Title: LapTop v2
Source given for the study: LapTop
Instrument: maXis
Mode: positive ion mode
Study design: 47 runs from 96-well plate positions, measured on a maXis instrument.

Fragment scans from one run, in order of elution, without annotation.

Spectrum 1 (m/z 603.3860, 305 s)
++++ (over 50%): 171.1014, 227.1277
+++ (15 to 50%): 107.0856, 125.0964, 153.0906, 228.1318, 397.2229, 398.2262, 415.2317, 416.2371, 585.3262
++ (4 to 15%): 97.1000, 126.1007, 135.0800, 172.1039, 189.1117, 245.1377, 379.2112, 380.2126, 549.3010, 567.3159, 603.3776

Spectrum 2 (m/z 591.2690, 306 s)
++++ (over 50%): 137.0599, 205.0478, 247.0628
+++ (15 to 50%): 122.0369, 129.0655, 133.1021, 149.0903, 151.0715, 165.0916, 169.0639, 174.0681, 175.0743, 189.0906, 203.1074, 206.0543, 223.0769, 403.2387, 405.2567, 457.2539, 589.2856, 589.3344, 589.3981

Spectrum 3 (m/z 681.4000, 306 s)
++++ (over 50%): 175.1090, 177.0484, 179.1065, 267.1208, 335.2140, 405.2279, 437.2078, 493.2412, 678.3674, 679.3271, 679.3885, 679.3995, 679.4364
+++ (15 to 50%): 105.0683, 145.0261, 184.0716, 227.1414, 229.1491, 234.1539, 249.1049, 323.1307, 363.2137

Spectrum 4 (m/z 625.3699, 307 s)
++++ (over 50%): 437.2142
+++ (15 to 50%): 125.0955, 171.1013, 211.0935, 438.2175
++ (4 to 15%): 97.1003, 107.0851, 135.0765, 147.1145, 165.0879, 212.0996, 227.1254, 228.1297, 229.0917, 249.1068, 251.1175, 337.2291, 415.2345, 416.2340, 439.2180, 623.3212
+ (up to 4%): 622.4135

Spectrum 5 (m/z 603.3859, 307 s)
++++ (over 50%): 171.1011, 227.1281, 397.2213
+++ (15 to 50%): 125.0955, 153.0909, 245.1385, 379.2115, 398.2240, 415.2317, 585.3281
++ (4 to 15%): 97.1011, 105.0720, 107.0860, 135.0814, 172.1038, 189.1118, 228.1302, 305.1724, 416.2355, 567.3144, 601.3432, 603.3848

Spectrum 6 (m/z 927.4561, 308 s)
++++ (over 50%): 177.0956, 277.1418, 687.2985, 807.3403, 867.3647, 868.3615, 923.0209
+++ (15 to 50%): 105.0676, 125.0933, 145.0970, 157.1006, 161.0962, 179.0825, 181.0963, 185.0751, 227.1265, 306.1942, 365.2138, 388.1961, 557.2194, 557.2879, 925.5327

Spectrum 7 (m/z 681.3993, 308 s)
++++ (over 50%): 211.0935, 493.2397
+++ (15 to 50%): 107.0819, 109.0990, 125.0964, 131.0838, 133.0988, 181.1219, 184.0737, 227.1302, 249.1064, 267.1188, 421.2427, 437.2146, 494.2458, 679.4576
++ (4 to 15%): 175.1139, 185.1280, 187.1465, 209.1142, 678.3303, 679.3152

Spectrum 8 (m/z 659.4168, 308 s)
++++ (over 50%): 227.1266
+++ (15 to 50%): 111.0429, 125.0928, 153.0924, 153.1260, 171.1008, 191.1076, 209.1153, 228.1303, 397.2224, 415.2324, 453.2454, 657.3535
++ (4 to 15%): 109.0985, 111.0804, 163.1079, 174.1249, 185.1100, 210.1234, 454.2432, 471.2519, 517.2867

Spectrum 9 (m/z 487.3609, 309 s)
++++ (over 50%): 84.0558, 88.8835, 93.0732, 109.1034, 113.0969, 121.1011, 131.0838, 146.1022, 148.1220, 171.1177, 176.1129, 176.9995, 196.0838, 197.1350, 237.1720, 245.1331, 249.1468, 281.1051, 291.1555, 343.2591, 446.2685, 485.3148

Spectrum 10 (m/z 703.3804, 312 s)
++++ (over 50%): 363.1561
+++ (15 to 50%): 184.0730, 364.1601, 701.4223
++ (4 to 15%): 123.0444, 125.0599, 139.0756, 161.1005, 163.0714, 191.1076, 253.1589, 267.1758, 350.1959, 361.1947, 361.2314, 363.2138, 365.1341, 365.1688, 379.2088, 519.3348, 699.4149, 700.4345

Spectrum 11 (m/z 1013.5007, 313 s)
++++ (over 50%): 953.3990, 954.4052
+++ (15 to 50%): 107.0877, 131.0866, 133.0669, 143.0887, 155.0880, 156.0884, 181.1310, 184.0798, 189.1234, 219.1371, 274.1706, 332.2139, 391.2211, 392.2354, 593.2618, 653.2996, 654.2877, 833.3486, 893.3640, 955.4000

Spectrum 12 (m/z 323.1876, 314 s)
++++ (over 50%): 105.0696, 115.0542, 161.0601, 176.0818
+++ (15 to 50%): 91.0559, 103.0584, 107.0489, 128.0611, 133.0674, 136.0525, 144.0550, 151.0781, 155.0801, 158.0731, 159.0825, 169.0620, 177.0898, 178.0780, 195.0898, 205.1114, 209.0562, 214.0990

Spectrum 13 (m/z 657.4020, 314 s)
++++ (over 50%): 157.1002, 227.1274
+++ (15 to 50%): 107.0868, 119.0844, 125.0961, 127.0717, 135.0832, 151.1102, 163.1120, 173.1016, 205.1238, 207.1246, 271.1345, 453.1840, 469.2462, 485.2466, 501.2886, 643.3972, 654.4239, 655.3465, 655.3615, 655.3762

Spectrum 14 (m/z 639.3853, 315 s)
++++ (over 50%): 125.0951, 227.1281, 451.2304
+++ (15 to 50%): 95.0856, 107.0849, 123.0825, 135.0776, 185.1187, 193.1519, 199.1527, 211.0950, 213.1272, 281.2103, 331.1841, 421.2519, 429.2421, 437.2210, 452.2318, 581.2643, 623.3754, 636.3553, 637.3502

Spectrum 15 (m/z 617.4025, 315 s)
++++ (over 50%): 125.0952, 171.1001, 227.1258, 241.1423
+++ (15 to 50%): 97.1031, 139.1145, 153.0907, 159.1114, 165.0580, 185.1212, 213.1040, 228.1343, 267.1582, 293.1711, 335.2135, 393.2290, 415.2266, 429.2434, 563.3080, 599.3289, 615.3635, 615.4062

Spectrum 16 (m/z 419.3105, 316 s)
++++ (over 50%): 95.0900, 105.0733, 108.0861, 109.0703, 125.0556, 131.0727, 137.0914, 149.1089, 160.0952, 197.1130, 199.1199, 206.1283, 229.1221, 234.9196, 293.1716, 308.1419, 319.2321, 331.1768, 359.2320, 367.1486, 401.2649, 417.2498

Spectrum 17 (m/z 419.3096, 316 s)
++++ (over 50%): 107.0549, 119.0909, 133.1044, 145.1076, 148.0206, 159.1204, 166.0600, 168.1051, 178.0516, 207.0514, 229.0830, 247.0754, 251.1269, 291.1729, 318.2132, 326.1656, 343.2854, 347.1982, 376.8943, 401.2615, 417.2316
+++ (15 to 50%): 120.0913

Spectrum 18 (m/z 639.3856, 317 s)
++++ (over 50%): 637.3672
+++ (15 to 50%): 109.1007, 125.0923, 159.1147, 171.1017, 175.1527, 187.1124, 193.0815, 209.0793, 227.1337, 245.1561, 267.1339, 321.2007, 323.1533, 331.2237, 337.1564, 405.2282, 419.2337, 451.2248, 465.2491, 625.3922, 636.3845

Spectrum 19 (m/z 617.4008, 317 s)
++++ (over 50%): 109.1000, 111.0828, 153.0902, 228.1299, 363.1927, 401.2222, 411.2346, 433.2519, 599.3589, 615.3572
+++ (15 to 50%): 95.0841, 153.1301, 157.1007, 202.1280, 213.1117, 227.1285, 249.1460, 333.1664, 333.2044, 361.2360, 377.1839, 419.2258

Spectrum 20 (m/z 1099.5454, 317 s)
++++ (over 50%): 418.2387, 563.2559, 979.4098, 1039.4343, 1040.4332
+++ (15 to 50%): 141.0676, 159.0842, 159.1154, 181.1026, 183.1225, 262.8899, 291.1899, 315.2122, 319.1894, 365.2064, 399.2348, 406.2200, 417.2444, 477.2670, 547.3566, 919.3835, 1041.4624

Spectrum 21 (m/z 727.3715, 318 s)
++++ (over 50%): 411.2360
+++ (15 to 50%): 225.1636, 337.1031, 412.2413, 607.2663, 667.2880
++ (4 to 15%): 109.1006, 117.0705, 129.0643, 135.0799, 143.0884, 145.0971, 149.0613, 155.0851, 211.0963, 285.1846, 338.1038, 413.2361, 415.2374, 427.2227, 438.2120, 725.3833

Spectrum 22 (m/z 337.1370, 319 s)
++++ (over 50%): 105.0341
+++ (15 to 50%): 106.0378, 132.0856, 147.8367, 149.0607, 160.9881, 161.9963, 164.9829, 166.0164, 171.0425, 172.0895, 177.0870, 178.9963, 180.9983, 185.1366, 195.1051, 197.0125, 199.0103, 224.1436, 235.7675, 249.0546, 262.1777

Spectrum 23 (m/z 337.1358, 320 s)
++++ (over 50%): 105.0328, 160.9926, 253.0720
+++ (15 to 50%): 116.0614, 117.0662, 119.0887, 139.8431, 142.0789, 143.8574, 147.9963, 158.1060, 159.0376, 163.0007, 164.9844, 179.0016, 180.0018, 181.0117, 184.0071, 187.1114, 211.0420, 215.8384, 335.1720

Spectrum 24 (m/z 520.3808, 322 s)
++++ (over 50%): 184.0736
+++ (15 to 50%): 124.9993, 517.3160
++ (4 to 15%): 74.0466, 119.0866, 146.0409, 161.0611, 171.0816, 185.0802, 193.1204, 236.0803, 267.0966, 275.1288, 293.1715, 303.1490, 309.9316, 311.2213, 337.1041, 338.1053, 347.2189, 393.2172, 518.3206

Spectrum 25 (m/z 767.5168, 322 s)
++++ (over 50%): 227.1297, 353.2282, 364.2166, 579.3515, 580.3608, 765.4371
+++ (15 to 50%): 167.0712, 167.1066, 184.0757, 189.1150, 211.0980, 225.1034, 247.1504, 301.2137, 381.2522, 421.2274, 437.2158, 438.2144, 493.3227, 523.3041, 577.3386, 750.4759

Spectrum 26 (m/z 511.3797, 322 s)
++++ (over 50%): 107.0861, 116.8984, 131.0499, 145.1028, 164.0902, 170.1050, 177.1347, 185.0147, 213.1263, 269.0875, 287.1557, 337.1125, 351.1780, 351.2190, 355.1841, 439.2378, 447.3045, 458.2551, 479.2729, 493.3276, 509.3030, 509.3432

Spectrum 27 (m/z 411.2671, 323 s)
++++ (over 50%): 131.0567, 135.1102, 141.0498, 154.0616, 157.0228, 163.1059, 164.1105, 173.1320, 184.0881, 209.1110, 210.1158, 211.0854, 223.1029, 225.1153, 228.0488, 271.1694, 277.0957, 287.1995, 313.1431, 335.2640, 347.1834, 395.2334

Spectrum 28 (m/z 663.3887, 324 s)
++++ (over 50%): 249.1098, 437.2157, 475.2307
+++ (15 to 50%): 95.0501, 125.0622, 125.0935, 145.1031, 147.1132, 151.0740, 164.1115, 171.1085, 205.1237, 211.0955, 227.1290, 335.1838, 347.1913, 365.1293, 379.2140, 435.2686, 453.2505, 476.2372, 661.4115

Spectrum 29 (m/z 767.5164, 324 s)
++++ (over 50%): 335.2202, 579.3506, 765.4204
+++ (15 to 50%): 125.0950, 171.1061, 211.0926, 214.1269, 227.1342, 245.1287, 282.1266, 331.1826, 341.1296, 353.2334, 354.2284, 354.2590, 413.2033, 437.2151, 438.2119, 453.2994, 456.2182, 509.3077, 581.3304

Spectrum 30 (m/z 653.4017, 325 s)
++++ (over 50%): 337.1039
+++ (15 to 50%): 338.1072, 339.2504, 651.4191
++ (4 to 15%): 119.0875, 149.0995, 193.1229, 200.1480, 227.1287, 245.1451, 323.1949, 327.1214, 335.2086, 337.2433, 380.1245, 437.2236, 465.2473, 466.2445, 491.3117, 517.2712, 650.3911, 651.3670

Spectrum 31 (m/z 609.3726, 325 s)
++++ (over 50%): 421.2192, 607.3431
+++ (15 to 50%): 109.1011, 147.0811, 164.1105, 173.1311, 181.0652, 183.1018, 205.1585, 223.0751, 245.0974, 253.0799, 267.0986, 307.1928, 339.2483, 399.2422, 437.2211, 515.2208, 573.2574, 574.2701, 589.3381, 606.4081

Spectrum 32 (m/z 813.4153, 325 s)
++++ (over 50%): 105.0700, 109.1035, 119.0841, 141.0666, 143.0879, 147.0824, 157.1049, 163.0753, 167.0847, 209.1326, 266.1530, 301.1652, 393.1880, 403.2393, 529.3349, 693.3107, 753.3287, 810.4472, 811.4418, 811.4934, 813.4262
+++ (15 to 50%): 177.0922

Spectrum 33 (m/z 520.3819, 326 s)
++++ (over 50%): 184.0732
+++ (15 to 50%): 104.1070, 124.9999
++ (4 to 15%): 166.0632, 185.0755, 502.3339
+ (up to 4%): 98.9844, 105.1117, 337.2774

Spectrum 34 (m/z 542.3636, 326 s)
++++ (over 50%): 483.2468, 484.2427
+++ (15 to 50%): 63.9842, 65.0351, 104.1075, 107.0486, 121.1001, 130.0909, 133.0837, 147.1170, 217.0495, 276.1794, 283.0926, 301.9871, 335.2076, 337.2758, 410.2899, 427.2419, 440.2137, 471.3087, 540.2825, 540.3292

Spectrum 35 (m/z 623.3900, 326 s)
++++ (over 50%): 125.0957, 155.0864, 159.1222, 207.1015, 209.1132, 211.0749, 211.0945, 309.1631, 337.1049, 347.1906, 391.2204, 432.2908, 435.2273, 437.2141, 439.2555, 620.3756, 620.4329, 621.3317, 621.3841
+++ (15 to 50%): 184.0717, 308.2044, 349.1991

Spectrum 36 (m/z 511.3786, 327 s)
++++ (over 50%): 63.9905, 105.0683, 119.0822, 120.0541, 143.0904, 145.0998, 187.1168, 191.1405, 193.1158, 213.1299, 227.0557, 240.1786, 241.0783, 241.2090, 251.1302, 259.2223, 348.2363, 351.2001, 401.2970, 414.2346, 493.3268, 509.3141

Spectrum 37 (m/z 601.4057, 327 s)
++++ (over 50%): 125.0921, 171.1022, 227.1280, 599.3494
+++ (15 to 50%): 133.1058, 151.0718, 211.0945, 228.1278, 234.1550, 245.1348, 261.1047, 283.2097, 291.1558, 291.2134, 337.1038, 337.2256, 361.2265, 401.2262, 411.2289, 415.1822, 544.3427, 583.3428

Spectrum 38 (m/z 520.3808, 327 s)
++++ (over 50%): 184.0737
+++ (15 to 50%): 104.1078, 124.9991
++ (4 to 15%): 166.0621, 185.0817, 337.2799, 517.3079, 518.3184, 518.3547
+ (up to 4%): 98.9840, 131.0880, 185.1283, 186.0838, 191.0998, 258.1108, 293.1374, 347.2204

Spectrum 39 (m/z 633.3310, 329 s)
++++ (over 50%): 320.1349, 631.3808
+++ (15 to 50%): 111.0975, 147.1146, 149.0626, 157.0999, 163.1100, 171.1108, 191.1024, 209.1230, 247.0722, 277.1808, 321.1373, 337.1047, 375.2204, 391.2120, 417.1862, 437.2197, 447.2874, 489.2849, 521.2634, 593.3358

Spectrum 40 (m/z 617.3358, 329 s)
++++ (over 50%): 123.0781, 227.1244, 293.1668, 615.3496, 615.4135
+++ (15 to 50%): 121.1023, 144.0889, 147.1176, 151.1066, 184.0763, 191.1050, 215.1436, 223.1295, 233.1172, 333.1877, 351.2299, 392.2068, 399.2163, 419.1972, 429.2603, 457.2831, 459.2480

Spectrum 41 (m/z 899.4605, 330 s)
++++ (over 50%): 839.3661, 840.3727
+++ (15 to 50%): 107.0815, 119.0846, 131.0871, 157.0985, 173.1240, 184.0741, 189.1340, 207.1353, 259.1680, 277.1937, 337.2140, 397.2354, 587.2515, 588.2564, 599.2781, 660.2944, 779.3503, 841.6923, 895.5034, 896.5096

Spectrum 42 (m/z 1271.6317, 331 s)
++++ (over 50%): 117.0733, 122.8768, 392.2735, 437.2028, 481.2748, 595.2991, 603.3372, 609.3152, 617.2147, 622.3336, 631.3201, 654.4062, 695.3679, 813.3596, 851.3972, 911.3954, 1033.4597, 1151.5154, 1153.5225, 1211.5032, 1212.4921, 1212.5291

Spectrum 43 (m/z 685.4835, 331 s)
++++ (over 50%): 683.3790
+++ (15 to 50%): 107.0815, 135.0793, 135.1193, 145.1026, 149.0917, 151.0723, 161.0945, 171.1110, 175.0751, 178.0912, 191.0652, 207.1150, 227.1339, 305.1581, 341.1954, 371.2095, 392.2459, 479.2954, 511.3463, 667.4182, 682.4127

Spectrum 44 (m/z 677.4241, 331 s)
++++ (over 50%): 111.0835, 157.0999, 163.1104, 169.1016, 170.1074, 177.0912, 213.1211, 243.1782, 247.1396, 253.1635, 266.1672, 297.1907, 367.2126, 367.2495, 431.2462, 451.3161, 477.2698, 491.3122, 492.3022, 519.3268, 674.4294, 675.3892

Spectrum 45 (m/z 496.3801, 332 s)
++++ (over 50%): 184.0737
+++ (15 to 50%): 97.0634, 107.0848, 124.9992, 125.1045, 131.0840, 135.0778, 135.1148, 151.0745, 161.1309, 181.1161, 185.1120, 235.1715, 249.1583, 267.1593, 313.2776, 327.1575
++ (4 to 15%): 161.0658, 202.8042, 251.1523, 260.0826, 289.2115

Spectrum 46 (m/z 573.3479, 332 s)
++++ (over 50%): 313.2714
+++ (15 to 50%): 98.9857, 107.0833, 155.0107, 245.1404, 291.1978, 314.2796, 333.1932, 571.3448, 571.3903
++ (4 to 15%): 107.0439, 109.0309, 138.0757, 147.0905, 223.0791, 239.2417, 332.1775, 355.1803, 404.2144, 439.2451, 535.3317, 570.3329

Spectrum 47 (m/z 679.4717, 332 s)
++++ (over 50%): 491.3154, 677.4094
+++ (15 to 50%): 105.0716, 133.0984, 145.1042, 157.1012, 159.0802, 168.1086, 175.0763, 184.0709, 187.0733, 197.0766, 223.1449, 250.1197, 310.2292, 353.1669, 365.2257, 396.2549, 449.2623, 477.3060, 492.3161, 677.3765

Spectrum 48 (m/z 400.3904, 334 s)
++++ (over 50%): 296.2946
+++ (15 to 50%): 297.2995
++ (4 to 15%): 115.0524, 119.0844, 129.0755, 132.0538, 161.1334, 163.1439, 170.0816, 175.0868, 227.0858, 241.1566, 243.1308, 253.1321, 255.1928, 256.1880, 273.0588, 275.1725, 282.2736, 296.3359, 333.2062, 357.2445

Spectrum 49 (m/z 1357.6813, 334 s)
++++ (over 50%): 1297.5288, 1297.5695
+++ (15 to 50%): 245.1380, 273.1360, 357.6943, 427.3365, 455.2726, 509.3331, 613.3448, 640.3463, 695.4524, 717.4390, 1117.4867, 1177.4816, 1237.4850, 1237.5349, 1238.5223, 1297.5480, 1298.5363, 1298.5714, 1299.5554, 1357.6885

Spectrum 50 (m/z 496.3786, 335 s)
++++ (over 50%): 184.0733
+++ (15 to 50%): 125.0001
++ (4 to 15%): 104.1075, 166.0648, 179.0744, 185.0762, 313.2771, 478.3285, 493.2777
+ (up to 4%): 225.1181

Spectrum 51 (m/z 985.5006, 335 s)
++++ (over 50%): 109.1001, 115.0545, 143.0851, 147.1174, 179.0833, 233.1179, 249.1047, 401.2330, 423.2503, 519.3317, 625.3006, 639.3231, 671.4473, 745.3411, 805.3494, 865.3677, 925.3954, 925.4113, 926.4008, 927.4108, 981.5592
+++ (15 to 50%): 315.1942

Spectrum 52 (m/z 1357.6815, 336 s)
++++ (over 50%): 497.3430, 518.3256, 672.4589, 1297.5441, 1355.7173
+++ (15 to 50%): 105.0723, 119.0843, 237.1801, 439.2864, 469.3229, 496.3499, 519.3187, 541.2737, 730.4238, 751.4197, 769.4331, 1117.4905, 1177.5006, 1178.4722, 1178.5977, 1237.5283, 1238.7352

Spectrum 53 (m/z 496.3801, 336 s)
++++ (over 50%): 184.0734
+++ (15 to 50%): 104.1062, 125.0002
++ (4 to 15%): 98.9846, 166.0621, 185.0759, 313.2750

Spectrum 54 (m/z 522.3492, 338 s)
++++ (over 50%): 184.0726, 460.2471, 519.3251, 520.3306
+++ (15 to 50%): 111.0724, 125.0960, 135.0615, 140.9409, 156.0473, 157.0864, 161.1231, 185.0774, 199.0550, 217.1988, 249.1421, 267.1726, 291.1623, 293.2017, 323.2162, 343.1412, 347.2200, 505.3141

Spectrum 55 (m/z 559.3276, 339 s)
++++ (over 50%): 137.0948, 265.0995, 291.1898, 345.2021
+++ (15 to 50%): 109.1024, 157.0973, 163.1107, 193.1194, 259.0955, 261.1086, 277.1832, 293.2039, 333.1982, 343.1968, 347.1884, 361.1956, 371.2531, 403.2402, 447.2562, 557.3187, 557.3276, 557.3877

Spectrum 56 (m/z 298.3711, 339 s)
++++ (over 50%): 158.1900, 184.2107, 186.2236
+++ (15 to 50%): 66.0445, 91.9333, 105.0683, 117.8462, 128.0778, 138.0522, 142.0837, 156.1792, 174.0672, 181.0945, 187.2261, 189.0831, 193.1212, 227.0616, 242.0126, 263.0315, 265.7379, 278.8958, 279.1017

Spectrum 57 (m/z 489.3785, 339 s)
++++ (over 50%): 99.0600, 115.8857, 119.0864, 129.8891, 175.0814, 183.1168, 215.1785, 225.0107, 228.1296, 232.1448, 235.0656, 237.1556, 239.1441, 275.1524, 279.1250, 301.1754, 315.1219, 329.1565, 410.7047, 446.3835, 487.2395, 487.3021

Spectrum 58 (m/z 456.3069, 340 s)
++++ (over 50%): 99.0422, 107.0836, 119.0864, 125.0910, 145.1027, 153.0930, 175.1130, 177.1689, 201.1338, 203.1241, 207.1084, 207.1393, 213.1632, 214.1180, 217.1456, 219.2022, 241.7868, 243.1896, 253.1636, 271.1452, 378.2487, 437.2697

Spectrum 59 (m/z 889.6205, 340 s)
++++ (over 50%): 133.1020, 151.1065, 155.0851, 184.0701, 201.1225, 214.1189, 231.1460, 233.1221, 333.2096, 350.2094, 371.2517, 435.2720, 460.2432, 501.2687, 505.2792, 545.3340, 547.3107, 561.3361, 585.3182, 624.2351, 887.4700, 887.5297

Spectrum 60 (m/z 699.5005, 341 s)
++++ (over 50%): 511.3358, 697.4201
+++ (15 to 50%): 107.0867, 111.0459, 125.0978, 143.0809, 159.0751, 171.1011, 249.1081, 317.1638, 335.1817, 369.2232, 397.2400, 415.2105, 417.2512, 433.2846, 493.3296, 512.3413, 513.3208, 663.4196, 681.4379, 696.4122
